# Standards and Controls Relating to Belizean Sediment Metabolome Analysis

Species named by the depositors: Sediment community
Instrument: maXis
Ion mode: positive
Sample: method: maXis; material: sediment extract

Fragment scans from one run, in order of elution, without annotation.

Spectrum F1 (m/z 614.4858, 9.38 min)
m/z;norm. int.
614.4843;999
415.2602;352
133.0831;326
89.0568;286
177.1134;243
597.4579;156
401.2994;113
437.2413;111
163.0745;92
194.1168;87
591.3516;87
439.9081;85
415.1941;83
579.2979;83
164.0539;78
132.0706;73
224.1509;73
95.0808;71
305.1398;71
416.2764;71
611.4006;68
205.0753;66

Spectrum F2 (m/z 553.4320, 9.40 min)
m/z;norm. int.
371.2240;999
133.0870;264
89.0561;241
372.2409;183
177.1112;172
413.2000;83
85.0993;81
246.1203;68
551.4448;68
301.2195;66
488.1861;66
426.2163;65
213.0943;57
327.2044;56
132.0904;54
141.1572;52
276.1461;50
540.3159;50
299.2536;49
343.2299;49
353.7553;49
161.1032;47

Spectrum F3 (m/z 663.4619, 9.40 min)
m/z;norm. int.
663.4662;999
661.4503;100
660.5002;72
89.0561;67
177.1389;62
661.5294;62
87.0447;61
140.0977;49
202.1837;49
230.1269;48
461.2694;46
170.1056;44
274.1692;44
123.0755;43
235.1136;41
661.6675;41
83.0800;39
433.8190;39
478.3248;39
247.2035;38
415.1717;38
503.2839;38

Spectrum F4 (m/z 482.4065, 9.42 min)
m/z;norm. int.
283.1743;999
465.3713;219
133.0898;206
466.3789;197
87.0423;149
202.1131;149
346.7013;149
466.2950;149
285.2567;145
339.1476;140
89.0574;131
454.7903;127
326.9387;123
119.0912;118
185.8907;114
397.0779;114
197.0974;110
222.9751;110
225.0656;110
354.1710;110
98.0951;105
117.0857;105

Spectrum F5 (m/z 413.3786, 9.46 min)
m/z;norm. int.
413.3771;999
395.3681;283
159.1171;184
201.1669;184
213.1625;152
395.4045;152
396.3953;149
147.1089;138
95.0848;131
110.1038;124
383.8340;124
283.2441;117
411.2389;117
228.1907;113
396.3698;110
387.2690;103
390.2560;103
220.0373;99
221.0892;99
371.2505;99
388.2600;99
214.1826;96

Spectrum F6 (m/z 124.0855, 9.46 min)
m/z;norm. int.
124.0838;999
84.9567;93

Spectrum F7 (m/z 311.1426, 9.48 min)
m/z;norm. int.
311.1465;999
91.0527;333
225.0441;285
254.9910;140
184.0759;116
191.0900;112
273.2552;96
190.0951;92
277.0999;92
281.8763;88
205.0999;84
223.0733;84
149.0965;76
105.0310;72
167.0871;64
233.0977;64
207.0303;60
251.0528;56
201.0891;52

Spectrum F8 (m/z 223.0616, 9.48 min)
m/z;norm. int.
223.0605;999
207.0268;237
178.1243;173
105.0344;169
191.9956;141
208.0265;123
140.8784;110
209.9404;105
190.9991;100
79.0212;96
209.0127;96
165.0523;91
205.1157;87
169.8844;82
197.1307;59

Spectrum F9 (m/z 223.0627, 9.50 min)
m/z;norm. int.
223.0644;999
207.0312;522
209.0141;153
191.0048;139
196.8336;132
80.9489;124
206.9929;114
195.0478;96
214.9851;89
194.9943;85
178.0824;71
168.0355;68
180.9471;60
121.0232;57
189.0197;57

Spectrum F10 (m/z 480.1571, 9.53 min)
m/z;norm. int.
299.0599;999
297.0814;921
223.0627;795
225.0406;619
207.0331;571
281.0499;364
224.0625;340
371.1029;279
298.0810;258
267.0001;245
149.0455;200
283.0298;187
285.0192;177
282.0536;163
372.0940;156
355.0835;150
334.3121;143
159.1155;133
413.1321;133
376.3700;119
460.4120;119
227.2401;116

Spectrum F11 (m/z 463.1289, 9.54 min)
m/z;norm. int.
223.0634;999
225.0414;590
299.0614;578
297.0806;575
371.0998;344
167.0535;184
300.0621;177
207.0286;151
281.0500;148
282.0486;135
355.0605;125
224.0633;120
298.0825;108
283.0279;102
285.0092;100
226.0428;86
356.0688;78
149.0471;75
227.0373;69
372.0986;55
177.1156;53
460.4100;51

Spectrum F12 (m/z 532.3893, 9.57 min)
m/z;norm. int.
117.0894;999
175.1309;620
204.1491;301
233.1738;279
146.1158;118
349.2641;104
443.2208;104
137.1053;99
282.2850;95
461.2187;95
262.1996;90
234.1766;78
484.2403;74
529.1716;73
530.3729;73
309.2332;71
514.7358;67
529.3800;67
118.0892;66
77.0525;64
462.2175;64
344.2216;62

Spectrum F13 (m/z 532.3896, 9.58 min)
m/z;norm. int.
175.1324;999
117.0893;861
291.2168;423
233.1735;283
204.1517;230
146.1124;228
484.2427;153
166.1253;136
461.2274;118
466.2425;112
282.2796;101
118.0932;92
292.2248;85
413.2078;81
443.2119;79
251.1836;75
407.2999;75
529.4211;75
530.3060;72
455.3841;70
530.3534;70
137.1037;68

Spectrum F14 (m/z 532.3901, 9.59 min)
m/z;norm. int.
175.1330;999
117.0907;839
233.1727;492
108.0848;407
204.1573;280
461.2200;243
195.1446;167
291.2141;164
444.2193;164
349.2660;158
484.2409;154
224.1300;142
146.1117;139
282.2768;139
166.1285;132
281.1731;117
530.3939;113
135.0966;107
199.2028;104
443.2110;101
479.1406;101
413.2153;95

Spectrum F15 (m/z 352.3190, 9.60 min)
m/z;norm. int.
290.9492;999
352.3156;850
335.2932;479
331.2997;316
149.1376;293
309.9712;274
350.3078;218
308.9648;195
95.0847;190
99.0623;177
151.0976;177
75.0238;167
313.2897;167
111.1130;158
163.0447;158
122.1114;139
291.9520;139
293.2636;139
153.1323;135
207.0103;121
350.0213;121
247.9275;116

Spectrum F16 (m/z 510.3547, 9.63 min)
m/z;norm. int.
256.2615;999
369.3374;904
510.3554;866
370.3409;508
492.3589;123
243.1532;116
246.1401;116
486.2265;109
180.1002;105
350.2476;102
477.2739;98
215.1350;91
209.1561;88
449.2888;88
97.0975;84
117.0893;84
371.3535;84
211.0418;81
223.0603;81
175.1432;77
338.3449;77
138.9031;74

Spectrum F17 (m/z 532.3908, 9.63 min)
m/z;norm. int.
117.0893;999
175.1334;679
233.1734;554
291.2154;425
108.0851;279
413.2112;279
484.2353;246
164.9182;187
320.7431;179
318.1692;162
278.2431;154
146.1104;150
137.1091;142
459.2423;133
461.2185;133
466.3468;133
461.2467;129
195.1492;125
204.1530;125
466.2206;125
158.0946;112
417.2434;112

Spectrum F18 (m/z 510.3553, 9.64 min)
m/z;norm. int.
369.3367;999
510.3588;784
256.2646;379
492.3483;376
370.3355;183
257.2699;161
338.3461;122
341.3009;119
497.3728;116
308.7683;112
468.3251;112
137.1292;106
209.1277;100
387.3340;100
180.1299;96
83.0861;93
221.1299;93
347.2077;90
493.3395;90
163.0718;84
317.2653;84
340.3497;84

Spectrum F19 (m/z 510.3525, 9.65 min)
m/z;norm. int.
369.3401;999
510.3579;961
256.2650;304
86.0556;176
133.0812;166
413.2087;166
341.3398;147
396.3065;147
165.1640;143
131.0460;138
199.0428;138
259.1725;138
246.0245;133
462.2605;133
463.1930;133
338.3374;128
382.1071;124
449.3060;119
177.0816;114
214.1354;114
302.1111;114
306.7599;114

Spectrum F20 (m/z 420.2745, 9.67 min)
m/z;norm. int.
420.2758;999
392.2809;311
332.2603;153
333.2454;76
181.0482;72
337.2116;65
188.1293;62
150.0637;58
177.1143;58
231.0943;56
163.0619;55
393.2771;55
85.0644;53
166.0512;51
326.9872;51
193.0635;49
344.7859;46
346.1385;46
377.2748;40
384.7535;40
80.0456;39
140.1440;39

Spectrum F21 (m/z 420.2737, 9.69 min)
m/z;norm. int.
420.2736;999
392.2801;157
332.2562;116
393.2782;48
333.2595;37
148.0393;21
322.2778;18
190.0550;17
360.2533;16
138.0505;14
192.0668;13
193.0843;13
162.0574;12
122.0952;11
228.1945;11
304.2640;11
394.2915;11
196.0577;10
176.0696;10
282.2225;9
151.0511;9
164.0559;9

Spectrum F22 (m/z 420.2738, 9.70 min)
m/z;norm. int.
420.2741;999
392.2803;123
332.2574;122
333.2614;31
393.2782;29
164.0709;21
163.0677;19
176.0339;13
355.3446;12
126.0505;12
124.0378;9
418.2941;9
378.2677;9
133.0994;9
347.2498;9
273.2293;8
300.2277;8
364.3561;8
310.7688;8
418.2612;8
148.0348;7
374.2688;7

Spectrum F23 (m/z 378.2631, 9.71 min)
m/z;norm. int.
378.2673;999
334.2721;175
165.0755;124
178.0853;52
274.2601;45
134.9870;39
133.0882;37
295.1593;36
231.1038;35
233.0821;35
126.0525;31
168.0335;31
319.3000;31
299.9495;29
159.1248;28
177.1575;28
202.1082;25
359.0520;25
252.2335;21
344.0628;21
234.1351;20
356.2262;20

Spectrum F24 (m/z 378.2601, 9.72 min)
m/z;norm. int.
378.2606;999
334.2708;456
346.2415;144
178.0853;127
133.0852;84
363.3363;72
329.1844;69
376.2357;69
165.0829;64
249.1698;64
376.3214;61
335.0888;58
197.0236;55
118.0800;52
309.0148;49
82.9394;43
331.1954;35

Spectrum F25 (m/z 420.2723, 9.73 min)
m/z;norm. int.
420.2736;999
392.2801;218
332.2592;187
393.2851;52
212.2404;30
205.0695;27
333.2545;27
89.0588;26
162.0556;25
333.2974;25
153.0408;22
323.2712;22
176.0306;22
181.0446;22
394.2881;22
138.0524;20
242.0934;20
178.0526;17
192.0668;17
256.1120;16
152.0742;16
150.0520;15

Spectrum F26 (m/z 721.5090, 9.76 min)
m/z;norm. int.
721.5054;999
718.5555;77
719.5558;44
505.1791;39
718.4902;39
149.0559;37
719.3901;37
525.2673;35
292.2365;31
719.4372;31
283.3158;30
224.1419;29
310.2361;28
475.3145;28
517.2201;28
153.0795;26
464.7933;26
467.2034;26
336.3338;24
113.0608;23
265.0869;23
324.3231;23

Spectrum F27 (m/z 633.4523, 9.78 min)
m/z;norm. int.
633.4543;999
520.3077;27
394.1796;26
177.1082;25
229.1560;25
345.2202;25
199.1202;24
467.3232;24
614.4232;24
85.0992;23
322.7603;23
437.2325;23
337.1531;21
459.4157;21
553.3636;21
201.0637;20
380.3211;20
517.8087;20
525.2836;20
574.4045;19
578.8433;19
97.0631;19

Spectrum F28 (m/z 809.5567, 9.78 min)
m/z;norm. int.
809.5602;999
218.0790;40
87.0394;37
511.3017;37
805.6176;35
455.1500;32
477.2156;32
733.1559;32
569.2104;31
807.5824;31
666.4272;29
145.1017;28
519.8600;28
80.9456;27
261.8419;27
441.8427;27
487.3162;27
295.2027;25
427.2173;24
511.2357;24
630.3842;24
806.6001;24

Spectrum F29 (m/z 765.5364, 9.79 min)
m/z;norm. int.
765.5357;999
762.5810;37
117.0729;32
211.1110;28
178.0889;25
593.3945;24
328.2322;22
534.8704;21
210.1467;18
310.2856;16
606.0972;16
762.5117;16
233.1833;16
463.1986;16
704.4623;16
87.0419;15
124.0771;15
471.2936;15
177.1185;14
448.6880;14
465.1620;14
504.3104;14

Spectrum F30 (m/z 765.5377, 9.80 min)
m/z;norm. int.
765.5328;999
89.0561;44
221.1343;38
633.3438;35
177.1074;33
586.4696;28
761.6027;27
762.5849;26
137.0571;24
509.7029;22
133.0855;22
392.2886;22
393.3134;21
565.3067;21
397.1001;20
618.2742;20
162.9056;19
240.1194;19
101.0601;19
188.1038;19
310.1317;19
416.2466;18

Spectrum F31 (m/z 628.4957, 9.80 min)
m/z;norm. int.
628.5026;999
89.0578;399
133.0840;250
415.2543;174
416.2546;113
177.1121;90
405.6907;80
609.3600;80
173.0963;70
87.0500;68
284.1281;66
499.9102;66
169.1056;63
594.1454;63
423.3392;61
83.0882;57
146.0926;57
387.2680;55
614.3969;55
276.1522;53
481.3594;53
97.0989;51

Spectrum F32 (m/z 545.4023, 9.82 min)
m/z;norm. int.
545.4022;999
89.0581;45
133.0813;39
177.1177;33
537.3698;32
352.2504;28
221.1341;27
350.1868;27
439.2634;24
127.1440;18
369.2232;18
387.2459;18
503.3416;18
272.1575;18
367.1639;17
146.0894;17
151.1097;17
427.2389;17
277.1492;15
384.2411;15
419.2570;15
450.2816;15

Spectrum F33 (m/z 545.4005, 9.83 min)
m/z;norm. int.
545.4025;999
537.3601;63
133.0848;39
542.4319;26
543.4485;25
177.1160;22
535.8849;21
199.1292;20
142.9913;19
255.1704;19
121.0981;18
232.1258;18
509.5237;18
542.8297;18
241.1215;17
543.3962;17
333.1860;16
367.2469;16
508.3318;16
83.0828;15
185.1139;15
286.2164;15

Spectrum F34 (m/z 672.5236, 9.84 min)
m/z;norm. int.
672.5267;999
133.0819;561
459.2733;320
89.0586;248
177.1108;90
164.1395;88
670.4453;88
233.0658;80
655.4985;80
420.7975;78
484.8346;75
541.4485;75
299.1830;73
304.0168;70
623.2941;70
124.0745;68
151.0658;68
613.2495;68
669.4014;68
103.0771;65
132.0871;65
497.1138;65

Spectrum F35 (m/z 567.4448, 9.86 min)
m/z;norm. int.
371.2256;999
133.0840;731
89.0564;400
177.1121;383
372.2272;186
221.1258;96
567.4446;82
175.0931;75
117.0893;73
489.7225;68
102.0655;64
87.0422;59
133.1093;57
236.8938;54
311.3130;54
402.8120;52
375.2836;50
413.2601;45
134.0875;42
441.2387;42
178.1121;40
391.0376;40

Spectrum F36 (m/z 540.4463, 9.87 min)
m/z;norm. int.
540.4465;999
327.2010;836
89.0577;485
133.0858;300
523.4217;167
524.4333;139
328.2037;135
177.1093;109
329.2089;69
537.8674;66
341.2996;60
477.4659;60
251.0887;56
537.8188;54
169.1195;52
171.1718;52
113.1264;51
117.0907;49
257.1311;49
327.1486;49
367.1895;47
480.3687;45

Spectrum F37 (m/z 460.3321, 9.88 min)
m/z;norm. int.
133.0843;999
177.1091;612
89.0583;503
444.3819;475
385.3505;393
457.3466;393
458.3637;365
221.1384;340
155.0995;290
124.0793;275
199.1237;268
367.3279;262
445.3828;240
80.0552;225
457.7950;222
159.1157;212
87.0423;187
426.3653;184
458.2913;181
113.1290;175
457.2972;172
81.0711;169

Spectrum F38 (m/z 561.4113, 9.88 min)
m/z;norm. int.
175.1320;999
117.0887;911
233.1729;342
99.0797;334
221.1374;269
204.1539;234
195.1475;227
146.1084;204
559.3984;184
291.2161;169
467.0153;165
559.7417;161
205.1577;142
291.7135;142
308.2299;142
137.1080;123
166.1279;119
326.3257;115
518.8236;115
178.1120;111
349.2415;111
204.0696;104

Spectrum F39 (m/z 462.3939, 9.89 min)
m/z;norm. int.
460.3016;999
460.8043;447
385.3454;295
444.3855;275
367.3364;137
177.1092;120
89.0588;80
362.7231;78
386.3526;74
445.3994;67
368.3414;57
446.7824;54
462.3999;52
155.0974;51
163.1460;45
189.1645;45
438.2413;45
81.0663;42
426.3787;39
161.0450;38
185.1274;37
415.1975;37

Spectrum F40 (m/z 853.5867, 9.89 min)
m/z;norm. int.
853.5877;999
850.6368;58
807.9993;53
849.6342;44
849.6907;21
849.5777;19
89.0578;16
832.6223;15
851.6315;15
142.1661;13
500.4505;11
165.0962;10
208.1365;10
425.2171;10
851.5642;9
276.1505;9
383.1552;9
731.8425;9
775.5078;9
265.1693;8
430.7029;8
621.2676;8

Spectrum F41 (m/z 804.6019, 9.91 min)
m/z;norm. int.
804.6074;999
89.0581;453
133.0831;175
85.0985;153
177.1127;129
787.5818;84
788.5899;72
131.0659;69
177.0920;59
255.0602;53
397.2473;53
801.5380;51
802.2651;51
197.2273;50
373.1516;48
197.1455;47
141.1609;45
710.6794;45
578.1418;43
203.0294;42
217.0909;42
254.8155;42

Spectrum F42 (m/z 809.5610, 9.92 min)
m/z;norm. int.
809.5599;999
805.6093;35
806.6101;18
806.6616;15
699.9369;12
282.2888;10
144.0997;9
107.0726;8
778.7698;8
807.5975;8
418.3914;8
794.3747;8
767.5495;7
601.6389;7
94.0685;7
135.0910;7
322.1584;7
522.3961;7
773.4943;7
802.3718;7
89.0631;7
133.0808;7

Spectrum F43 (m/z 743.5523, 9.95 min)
m/z;norm. int.
743.5560;999
133.0836;881
89.0587;638
285.2809;321
177.1089;273
221.1337;193
329.3105;166
197.2298;153
125.1290;129
267.1758;123
547.3323;123
740.4847;112
421.3060;107
265.1684;99
161.1215;94
330.3051;94
462.2877;94
198.1414;88
241.2531;88
283.1712;88
202.1213;83
309.1871;83

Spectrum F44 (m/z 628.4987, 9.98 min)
m/z;norm. int.
628.4999;999
611.4721;247
133.0843;178
612.4791;86
177.1093;80
89.0583;77
415.2574;44
613.4770;41
285.2827;35
85.1000;32
113.1305;21
87.0421;20
221.1291;16
567.4372;16
178.1121;15
613.4175;13
522.0175;13
135.0977;11
117.9602;11
612.6804;11
612.8817;11
97.0985;10

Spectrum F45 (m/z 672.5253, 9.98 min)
m/z;norm. int.
672.5263;999
133.0847;279
655.4978;157
89.0564;145
656.5065;97
657.5034;58
670.3756;57
117.0896;43
85.0999;41
177.1110;41
327.1833;37
458.2396;36
611.4694;34
207.1069;32
564.2736;32
647.4014;32
484.0819;31
500.3698;31
548.3600;31
134.0882;29
329.3140;29
178.9974;28

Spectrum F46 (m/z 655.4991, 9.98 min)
m/z;norm. int.
655.4993;999
177.1122;606
133.0844;561
89.0577;541
285.2827;389
221.1367;279
265.1633;276
85.1005;200
329.3021;176
161.1182;155
425.2491;155
87.0425;145
441.2672;138
373.3308;127
459.2758;127
310.1905;124
611.4713;117
480.3967;114
567.4510;110
333.1639;107
204.1515;103
254.1363;100

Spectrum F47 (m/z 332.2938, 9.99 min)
m/z;norm. int.
332.2955;999
203.1800;150
149.1302;127
184.1833;96
77.0078;94
114.0875;71
311.0863;71
140.1057;68
210.0845;68
109.1070;66
185.1774;63
264.2296;61
98.0995;58
273.2586;58
304.1188;58
84.0850;56
95.0821;51
275.2635;51
314.2966;51
233.1007;48
293.2086;48
251.9787;46

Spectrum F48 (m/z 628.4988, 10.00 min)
m/z;norm. int.
628.4999;999
611.4715;185
133.0838;153
89.0575;96
177.1140;68
612.4772;65
85.0998;44
221.1393;41
568.4409;38
309.1896;36
371.2260;36
175.0897;35
411.3563;34
241.2549;32
545.4119;32
123.1167;31
329.3012;31
374.3437;30
277.2248;29
262.1450;28
597.2642;28
146.0942;25

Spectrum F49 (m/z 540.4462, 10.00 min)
m/z;norm. int.
540.4490;999
523.4194;751
133.0829;290
89.0560;149
524.4238;102
525.4283;70
282.2782;67
329.3054;54
177.1093;39
131.0705;36
99.1136;33
327.2167;33
195.1238;32
115.0720;30
435.3631;30
537.5497;29
376.1858;28
197.2214;27
142.1670;24
117.0876;23
133.0442;23
178.1141;23

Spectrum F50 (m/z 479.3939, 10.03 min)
m/z;norm. int.
479.3958;999
133.0848;543
89.0573;471
283.1743;411
285.2812;198
177.1163;195
197.2255;103
145.1200;99
329.3064;97
85.1014;84
284.1767;74
97.0994;52
330.3025;48
83.0832;47
221.1348;47
117.0883;46
123.1206;43
391.3403;41
265.1701;34
246.9757;32
181.1478;31
477.3361;31

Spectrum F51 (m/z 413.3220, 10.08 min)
m/z;norm. int.
413.3232;999
232.0952;103
104.0465;93
86.0901;86
354.2021;86
184.0720;82
257.1848;82
392.2432;78
342.0089;75
343.2465;75
343.7558;75
353.2658;75
354.1175;75
382.2444;75
153.1494;71
215.2023;71
262.8968;71
192.8772;68
212.1953;68
229.0825;64
288.8103;64
322.0786;64

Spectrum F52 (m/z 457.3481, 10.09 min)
m/z;norm. int.
457.3521;999
276.1617;56
265.2394;54
290.1185;52
297.0580;52
398.3089;52
175.0594;50
232.8773;50
116.0488;44
184.0677;44
200.0967;42
359.2319;40
400.2836;40
412.7759;40
455.2835;40
175.0952;37
185.1366;37
316.1800;37
425.3104;37
427.5119;35
117.0882;33
161.0689;33

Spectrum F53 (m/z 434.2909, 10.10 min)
m/z;norm. int.
434.2921;999
346.2776;128
406.2979;101
407.3022;79
388.2814;55
197.1360;51
179.0698;48
348.9903;45
306.2866;44
236.9874;43
239.1469;43
320.2595;41
407.2611;40
148.0393;39
103.0550;37
150.0898;37
194.0439;36
432.3185;36
146.0916;35
162.0562;35
336.2929;35
301.1301;32

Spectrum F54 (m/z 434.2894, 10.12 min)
m/z;norm. int.
434.2902;999
406.2883;130
346.2718;114
347.2793;31
210.1183;23
432.3045;20
180.0654;20
176.0339;18
246.1535;18
175.1214;17
90.0629;15
143.0863;15
392.2832;15
120.0738;14
154.0441;14
196.0555;14
99.1136;14
191.0552;14
264.1548;14
375.2755;14
418.3669;14
432.7740;13

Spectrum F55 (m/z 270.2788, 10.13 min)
m/z;norm. int.
270.2778;999
156.9022;132
88.0749;81
105.0675;81
234.9312;81
251.2388;81
255.1891;77
189.1155;74
149.9327;66
217.8680;62
115.0695;54

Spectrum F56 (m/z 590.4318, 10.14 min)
m/z;norm. int.
117.0887;999
175.1317;799
233.1717;538
204.1518;382
291.2123;255
146.1143;167
99.0811;124
265.1685;111
176.1353;107
234.1801;94
383.2568;81
590.4332;81
262.1953;73
523.8008;73
89.0624;69
205.1579;69
115.0733;66
436.3062;66
166.1235;60
349.2628;60
388.2923;60
393.0135;60

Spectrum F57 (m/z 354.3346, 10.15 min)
m/z;norm. int.
336.3174;999
331.2997;776
313.2885;552
97.1012;460
320.3090;388
99.0615;316
319.2946;316
332.2993;296
109.0986;263
333.3068;263
83.0833;256
349.3143;256
352.3584;256
319.3221;217
291.2997;197
137.0926;191
247.8494;191
79.0503;184
207.2010;184
228.1936;184
229.1644;184
338.3152;184

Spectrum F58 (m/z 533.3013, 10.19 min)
m/z;norm. int.
515.2896;999
533.3003;812
516.2949;305
487.2990;97
419.2333;81
319.1102;77
488.2909;67
516.2437;67
475.2866;58
318.0863;51
283.2776;50
382.2286;50
495.0685;47
134.0846;44
282.2730;42
476.3454;42
239.9902;39
159.0696;38
320.1018;38
284.2748;37
317.0847;37
288.0789;36

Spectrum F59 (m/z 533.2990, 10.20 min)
m/z;norm. int.
533.2989;999
515.2886;797
487.2932;146
516.2887;138
475.2821;72
177.1111;62
331.1194;55
319.1040;54
531.3329;53
347.1005;48
359.1021;45
282.2805;44
290.0962;41
291.1112;37
300.1591;37
203.1438;35
277.1032;35
310.1919;35
485.2848;34
332.1137;33
363.1754;33
328.1180;32

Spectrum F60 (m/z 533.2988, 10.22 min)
m/z;norm. int.
515.2896;999
533.2996;608
363.1765;224
516.2853;210
282.2785;167
319.1109;135
243.1847;121
141.1331;114
522.3550;114
80.0501;110
487.2705;110
165.0868;107
290.0900;103
244.1300;100
262.9469;100
453.3662;96
149.1290;92
200.1509;92
117.0916;89
146.0859;89
221.1264;89
276.0853;89

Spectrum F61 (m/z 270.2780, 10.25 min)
m/z;norm. int.
270.2791;999
135.1205;115
229.0410;108
253.2148;93
111.1076;85
264.9767;85
159.0058;78
101.0702;71
237.9479;67

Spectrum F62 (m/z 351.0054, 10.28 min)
m/z;norm. int.
290.9497;999
259.1253;145
119.0869;128
258.8536;125
252.1116;122
291.9667;115
331.2979;115
195.0115;105
166.0300;101
135.0465;84
250.7936;78
263.2394;78
75.0238;74
133.0864;71
163.0412;71
233.2230;71
333.3221;71
349.3012;71
175.1496;67
258.9284;67
132.0909;64
349.2561;64

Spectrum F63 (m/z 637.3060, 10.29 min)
m/z;norm. int.
637.3053;999
581.2411;406
582.2440;233
337.0241;152
635.3774;111
393.0872;81
195.1052;73
257.2542;71
635.5169;68
634.4547;64
525.2586;60
86.0613;58
619.3395;58
310.7529;55
223.1191;53
239.1226;53
531.6868;53
424.2495;51
598.8358;51
469.1123;49
591.5467;49
424.2719;47
